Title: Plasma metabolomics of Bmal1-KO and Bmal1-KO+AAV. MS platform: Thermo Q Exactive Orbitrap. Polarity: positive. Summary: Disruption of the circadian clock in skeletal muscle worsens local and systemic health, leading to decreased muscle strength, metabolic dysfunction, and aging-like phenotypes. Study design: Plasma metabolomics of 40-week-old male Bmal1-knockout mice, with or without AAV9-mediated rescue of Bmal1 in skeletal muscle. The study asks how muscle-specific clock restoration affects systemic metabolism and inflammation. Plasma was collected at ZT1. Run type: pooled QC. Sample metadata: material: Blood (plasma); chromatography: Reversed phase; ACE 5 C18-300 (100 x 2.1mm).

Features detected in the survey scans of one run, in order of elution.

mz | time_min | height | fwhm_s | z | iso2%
231.112 | 8.54 | 1.9e5 | 3 | 1 | -
234.132 | 8.54 | 8.8e4 | 3 | 1 | -
271.114 | 8.55 | 1.1e5 | 5 | 1 | -
81.070 | 8.56 | 1.8e5 | 5 | 1 | -
199.086 | 8.56 | 3.2e4 | 2 | - | -
81.521 | 8.57 | 2.8e5 | 5 | - | -
326.708 | 8.57 | 3.8e4 | 3 | - | -
89.079 | 8.57 | 3.1e4 | 195 | - | -
335.222 | 8.57 | 4.3e4 | 3 | - | -
235.093 | 8.59 | 1.7e5 | 7 | - | -
258.169 | 8.59 | 1.5e5 | 7 | 1 | -
209.114 | 8.59 | 7.6e4 | 7 | - | -
213.111 | 8.59 | 7.3e4 | 8 | - | -
171.089 | 8.59 | 5.7e4 | 2 | - | -
127.075 | 8.59 | 2.0e5 | 105 | - | -
289.117 | 8.59 | 5.6e4 | 3 | - | -
170.082 | 8.59 | 5.5e4 | 3 | - | -
169.076 | 8.59 | 3.3e4 | 2 | - | -
251.067 | 8.59 | 3.1e4 | 7 | - | -
230.138 | 8.60 | 7.2e4 | 10 | - | -
133.032 | 8.62 | 1.9e5 | 3 | - | -
279.052 | 8.62 | 9.0e4 | 3 | - | -
204.123 | 8.62 | 4.2e4 | 6 | - | -
172.133 | 8.62 | 3.8e4 | 11 | - | -
202.519 | 8.62 | 3.7e4 | 3 | - | -
347.040 | 8.62 | 1.8e5 | 3 | 1 | -
251.185 | 8.62 | 8.4e4 | 5 | - | -
73.029 | 8.62 | 7.3e4 | 3 | - | -
216.159 | 8.62 | 3.9e4 | 11 | - | -
273.166 | 8.63 | 8.3e4 | 5 | - | -
83.050 | 8.63 | 3.3e4 | 229 | - | -
307.110 | 8.63 | 1.3e5 | 3 | 1 | -
187.096 | 8.63 | 8.3e4 | 6 | - | -
209.078 | 8.63 | 4.2e4 | 7 | - | -
191.164 | 8.64 | 5.5e4 | 3 | - | -
287.088 | 8.64 | 8.0e4 | 4 | - | -
357.234 | 8.64 | 4.9e4 | 2 | - | -
348.721 | 8.65 | 3.0e4 | 3 | - | -
145.122 | 8.65 | 2.1e5 | 7 | 1 | -
207.159 | 8.66 | 3.4e4 | 11 | - | -
133.065 | 8.67 | 3.0e4 | 199 | - | -
147.138 | 8.67 | 3.3e4 | 4 | - | -
235.189 | 8.67 | 2.8e4 | 2 | - | -
113.107 | 8.69 | 5.1e4 | 198 | - | -
90.507 | 8.69 | 4.9e4 | 13 | - | -
278.060 | 8.71 | 1.2e5 | 4 | 1 | -
141.532 | 8.71 | 1.1e5 | 3 | - | -
313.070 | 8.71 | 8.6e4 | 3 | - | -
129.007 | 8.71 | 7.5e4 | 3 | - | -
247.997 | 8.71 | 6.5e4 | 3 | - | -
157.060 | 8.71 | 5.7e4 | 2 | - | -
489.168 | 8.71 | 5.7e4 | 2 | - | -
201.050 | 8.71 | 5.2e4 | 2 | - | -
135.042 | 8.71 | 4.8e4 | 3 | - | -
220.003 | 8.71 | 4.5e4 | 3 | - | -
436.341 | 8.71 | 3.8e4 | 10 | - | -
197.040 | 8.71 | 3.7e4 | 3 | - | -
150.022 | 8.71 | 3.7e4 | 2 | - | -
318.049 | 8.71 | 3.5e4 | 3 | - | -
121.019 | 8.71 | 3.5e4 | 3 | - | -
329.042 | 8.71 | 2.8e4 | 3 | - | -
200.016 | 8.72 | 2.6e5 | 2 | - | -
74.024 | 8.72 | 2.5e5 | 2 | - | -
511.150 | 8.72 | 8.0e4 | 2 | 1 | -
272.052 | 8.72 | 7.7e4 | 2 | - | -
197.008 | 8.72 | 6.6e4 | 2 | - | -
505.133 | 8.72 | 5.2e4 | 3 | - | -
276.951 | 8.72 | 4.7e4 | 3 | - | -
147.018 | 8.72 | 4.4e4 | 2 | - | -
228.990 | 8.72 | 4.2e4 | 3 | - | -
126.505 | 8.72 | 3.6e4 | 2 | - | -
221.998 | 8.72 | 3.4e4 | 2 | - | -
190.002 | 8.72 | 3.3e4 | 3 | - | -
533.131 | 8.72 | 3.0e4 | 2 | - | -
138.514 | 8.72 | 2.9e4 | 2 | - | -
175.013 | 8.72 | 2.8e4 | 2 | - | -
130.024 | 8.72 | 1.4e5 | 3 | - | -
181.083 | 8.72 | 1.3e5 | 4 | - | -
213.018 | 8.72 | 8.1e4 | 3 | - | -
248.147 | 8.72 | 6.6e4 | 3 | - | -
127.526 | 8.72 | 5.6e4 | 3 | - | -
257.146 | 8.72 | 9.2e4 | 4 | - | -
283.115 | 8.72 | 2.9e4 | 5 | - | -
81.521 | 8.73 | 3.1e5 | 8 | - | -
141.063 | 8.73 | 4.3e4 | 4 | - | -
379.248 | 8.73 | 3.1e4 | 3 | - | -
95.086 | 8.74 | 1.2e5 | 7 | - | -
128.107 | 8.74 | 6.7e4 | 45 | - | -
159.101 | 8.74 | 6.4e4 | 7 | - | -
285.130 | 8.74 | 4.4e4 | 4 | - | -
157.085 | 8.77 | 2.8e5 | 4 | 1 | -
175.096 | 8.77 | 1.3e5 | 4 | 1 | -
139.075 | 8.77 | 8.7e4 | 160 | - | -
148.052 | 8.77 | 3.7e4 | 3 | - | -
129.064 | 8.77 | 3.2e4 | 3 | - | -
131.106 | 8.78 | 3.8e4 | 19 | - | -
267.156 | 8.84 | 4.0e4 | 7 | - | -
361.190 | 8.85 | 4.4e4 | 2 | - | -
181.099 | 8.85 | 3.9e4 | 3 | - | -
287.088 | 8.85 | 6.6e4 | 3 | - | -
90.507 | 8.86 | 4.4e4 | 2 | - | -
271.114 | 8.86 | 8.9e4 | 3 | - | -
183.091 | 8.86 | 3.6e4 | 2 | - | -
294.190 | 8.86 | 3.3e4 | 3 | - | -
217.179 | 8.87 | 7.8e4 | 5 | - | -
259.089 | 8.87 | 4.3e4 | 2 | - | -
149.045 | 8.88 | 1.6e5 | 5 | - | -
167.055 | 8.88 | 1.5e5 | 5 | - | -
190.071 | 8.88 | 9.5e4 | 5 | - | -
137.132 | 8.91 | 1.8e5 | 5 | 1 | -
331.108 | 8.92 | 2.1e5 | 2 | 1 | -
309.126 | 8.92 | 1.2e5 | 2 | 1 | -
347.081 | 8.92 | 8.7e4 | 3 | 1 | -
219.195 | 8.93 | 6.3e4 | 3 | - | -
81.521 | 8.93 | 3.0e5 | 11 | - | -
185.080 | 8.95 | 3.1e4 | 16 | - | -
281.149 | 8.96 | 2.4e5 | 2 | 1 | -
155.070 | 8.96 | 1.1e5 | 7 | - | -
142.122 | 8.98 | 4.7e4 | 9 | - | -
107.070 | 8.99 | 2.9e5 | 5 | - | -
208.190 | 8.99 | 2.2e5 | 4 | 1 | -
89.060 | 8.99 | 1.4e5 | 5 | - | -
180.159 | 8.99 | 1.2e5 | 4 | - | -
136.076 | 8.99 | 3.0e4 | 14 | - | -
111.522 | 9.00 | 3.2e4 | 48 | - | -
281.030 | 9.00 | 4.1e4 | 2 | - | -
101.096 | 9.00 | 4.0e4 | 10 | - | -
81.521 | 9.01 | 2.9e5 | 5 | - | -
81.521 | 9.03 | 2.9e5 | 7 | - | -
216.159 | 9.03 | 5.1e4 | 19 | - | -
188.128 | 9.03 | 4.8e4 | 18 | - | -
131.533 | 9.03 | 4.4e4 | 2 | - | -
193.083 | 9.03 | 4.9e4 | 18 | - | -
329.156 | 9.03 | 4.5e4 | 3 | - | -
285.130 | 9.06 | 5.2e4 | 4 | - | -
201.184 | 9.06 | 3.1e4 | 3 | - | -
274.200 | 9.07 | 2.8e4 | 6 | - | -
245.138 | 9.08 | 3.1e4 | 3 | - | -
213.146 | 9.09 | 1.1e5 | 3 | - | -
191.164 | 9.09 | 7.4e4 | 3 | - | -
179.063 | 9.09 | 4.6e4 | 4 | - | -
184.122 | 9.12 | 7.9e4 | 35 | - | -
411.192 | 9.12 | 6.4e4 | 3 | 1 | -
218.110 | 9.12 | 4.2e4 | 329 | - | -
287.088 | 9.13 | 5.0e4 | 4 | - | -
239.088 | 9.13 | 1.5e5 | 15 | 1 | -
271.114 | 9.13 | 1.1e5 | 3 | 1 | -
262.164 | 9.13 | 6.6e4 | 13 | - | -
294.190 | 9.13 | 4.9e4 | 3 | - | -
233.027 | 9.14 | 5.9e4 | 2 | - | -
163.039 | 9.14 | 4.4e4 | 5 | - | -
331.208 | 9.15 | 2.8e4 | 5 | - | -
81.521 | 9.16 | 3.3e5 | 5 | - | -
90.507 | 9.16 | 7.4e4 | 19 | - | -
111.522 | 9.16 | 5.6e4 | 7 | - | -
309.226 | 9.17 | 5.2e4 | 5 | - | -
285.130 | 9.18 | 5.5e4 | 4 | - | -
153.054 | 9.18 | 9.2e4 | 13 | - | -
100.033 | 9.20 | 9.4e4 | 194 | - | -
158.040 | 9.22 | 4.1e4 | 85 | - | -
241.177 | 9.22 | 7.5e4 | 3 | - | -
232.169 | 9.22 | 4.2e4 | 3 | - | -
201.184 | 9.23 | 1.2e5 | 3 | 1 | -
219.195 | 9.23 | 2.8e4 | 3 | - | -
81.521 | 9.23 | 3.1e5 | 4 | - | -
236.147 | 9.23 | 8.6e4 | 3 | - | -
258.128 | 9.23 | 5.8e4 | 2 | - | -
207.159 | 9.24 | 7.0e4 | 3 | - | -
90.507 | 9.24 | 4.5e4 | 5 | - | -
187.132 | 9.27 | 7.1e4 | 3 | - | -
209.115 | 9.28 | 7.0e4 | 6 | - | -
81.521 | 9.29 | 2.9e5 | 4 | - | -
202.143 | 9.29 | 8.9e4 | 5 | - | -
230.174 | 9.29 | 8.0e4 | 10 | 1 | -
133.032 | 9.30 | 2.5e5 | 3 | 1 | 5
73.029 | 9.30 | 1.5e5 | 3 | 1 | -
207.099 | 9.30 | 9.2e4 | 5 | - | -
262.989 | 9.30 | 3.7e4 | 3 | - | -
237.117 | 9.32 | 3.5e4 | 3 | - | -
201.112 | 9.33 | 1.6e5 | 3 | 1 | -
246.169 | 9.33 | 2.9e4 | 6 | - | -
187.078 | 9.34 | 6.4e4 | 4 | - | -
329.156 | 9.34 | 3.7e4 | 3 | - | -
207.139 | 9.37 | 3.0e4 | 3 | - | -
269.136 | 9.37 | 3.9e4 | 12 | - | -
252.138 | 9.37 | 3.9e4 | 2 | - | -
275.126 | 9.37 | 3.7e4 | 4 | - | -
81.521 | 9.38 | 2.9e5 | 2 | - | -
177.127 | 9.39 | 6.6e4 | 3 | - | -
277.053 | 9.39 | 1.7e5 | 2 | 1 | 9
235.132 | 9.40 | 8.2e4 | 3 | 1 | -
237.061 | 9.40 | 3.4e4 | 2 | - | -
293.027 | 9.40 | 3.0e4 | 3 | - | -
125.096 | 9.42 | 3.0e5 | 5 | 1 | -
189.112 | 9.42 | 3.0e5 | 3 | 1 | -
155.059 | 9.42 | 8.6e4 | 3 | - | -
476.190 | 9.46 | 5.6e4 | 3 | 1 | -
90.507 | 9.46 | 4.6e4 | 19 | - | -
114.558 | 9.46 | 3.4e4 | 3 | - | -
131.533 | 9.47 | 5.7e4 | 3 | - | -
